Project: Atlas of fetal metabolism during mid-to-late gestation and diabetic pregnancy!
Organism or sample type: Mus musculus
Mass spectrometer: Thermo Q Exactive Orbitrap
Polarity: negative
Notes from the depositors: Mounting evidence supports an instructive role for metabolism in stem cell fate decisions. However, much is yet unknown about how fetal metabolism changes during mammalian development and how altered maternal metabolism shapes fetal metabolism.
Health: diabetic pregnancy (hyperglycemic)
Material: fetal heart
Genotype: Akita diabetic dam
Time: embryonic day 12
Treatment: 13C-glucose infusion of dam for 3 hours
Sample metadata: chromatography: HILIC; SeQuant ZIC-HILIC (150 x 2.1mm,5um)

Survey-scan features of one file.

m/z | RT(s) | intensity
412.1120 | 417 | 3.5e4
302.0713 | 417 | 3.5e4
399.0929 | 417 | 3.3e4
229.0816 | 417 | 2.9e4
346.0907 | 417 | 2.6e4
368.1227 | 417 | 2.0e4
155.0080 | 420 | 2.3e5
123.9857 | 420 | 1.9e5
320.0639 | 420 | 1.0e5
397.1133 | 420 | 8.2e4
896.0727 | 420 | 6.6e4
338.0930 | 420 | 6.4e4
312.1048 | 420 | 5.3e4
233.0289 | 420 | 3.8e4
327.0851 | 420 | 3.7e4
282.0636 | 420 | 3.4e4
318.0749 | 423 | 1.0e5
937.0999 | 423 | 3.7e4
812.0848 | 423 | 3.2e4
124.0179 | 427 | 2.5e5
999.1055 | 427 | 2.0e5
182.9353 | 427 | 1.0e5
811.5843 | 427 | 8.9e4
756.1508 | 427 | 8.6e4
249.0662 | 427 | 5.8e4
149.9850 | 427 | 5.3e4
248.9162 | 427 | 4.0e4
292.0708 | 427 | 2.4e4
396.1175 | 427 | 2.2e4
374.0347 | 430 | 1.8e5
631.1368 | 430 | 1.6e5
250.0191 | 430 | 1.4e5
226.0470 | 430 | 9.5e4
231.0972 | 430 | 9.1e4
207.9882 | 430 | 8.2e4
167.9955 | 430 | 8.1e4
106.9790 | 430 | 6.8e4
881.1627 | 430 | 6.6e4
125.9859 | 430 | 6.2e4
128.0057 | 430 | 4.6e4
152.9941 | 430 | 4.5e4
128.0005 | 430 | 4.4e4
455.0890 | 430 | 4.0e4
197.9739 | 430 | 3.7e4
124.0163 | 433 | 1.9e5
193.0124 | 433 | 1.5e5
440.0355 | 433 | 9.6e4
299.0998 | 433 | 8.4e4
329.1226 | 433 | 6.4e4
81.9512 | 433 | 6.1e4
242.0784 | 433 | 6.1e4
182.9285 | 433 | 4.6e4
436.1566 | 433 | 4.5e4
126.9982 | 433 | 4.0e4
149.0227 | 433 | 3.5e4
253.0122 | 433 | 3.4e4
175.0594 | 436 | 1.4e5
387.1630 | 436 | 1.2e5
404.1112 | 436 | 1.0e5
248.0706 | 436 | 9.0e4
182.0079 | 436 | 4.8e4
143.0332 | 439 | 1.9e5
373.1234 | 439 | 1.7e5
330.0747 | 439 | 1.6e5
309.0858 | 439 | 1.3e5
124.0274 | 439 | 1.2e5
369.1095 | 439 | 1.1e5
103.9972 | 439 | 1.0e5
755.1323 | 439 | 1.0e5
880.1452 | 439 | 9.6e4
145.0533 | 439 | 8.3e4
262.0555 | 439 | 7.7e4
402.1625 | 439 | 7.0e4
232.0811 | 439 | 6.7e4
145.0653 | 439 | 5.9e4
136.0385 | 439 | 5.3e4
203.0546 | 439 | 5.1e4
372.1279 | 439 | 5.0e4
215.0082 | 439 | 4.4e4
209.0077 | 439 | 4.4e4
632.1140 | 439 | 4.1e4
529.1248 | 439 | 3.9e4
179.9956 | 439 | 3.8e4
184.0711 | 439 | 2.8e4
185.0745 | 442 | 2.4e5
170.9952 | 442 | 2.1e5
310.1237 | 442 | 2.0e5
630.1176 | 442 | 2.0e5
180.0285 | 442 | 1.5e5
173.0437 | 442 | 1.4e5
90.0261 | 442 | 1.2e5
112.0498 | 442 | 1.1e5
211.0808 | 442 | 9.1e4
366.1068 | 442 | 9.0e4
182.8966 | 442 | 8.5e4
370.1128 | 442 | 8.1e4
140.0700 | 442 | 7.7e4
349.0641 | 442 | 7.1e4
253.0554 | 442 | 6.3e4
110.0066 | 442 | 5.9e4
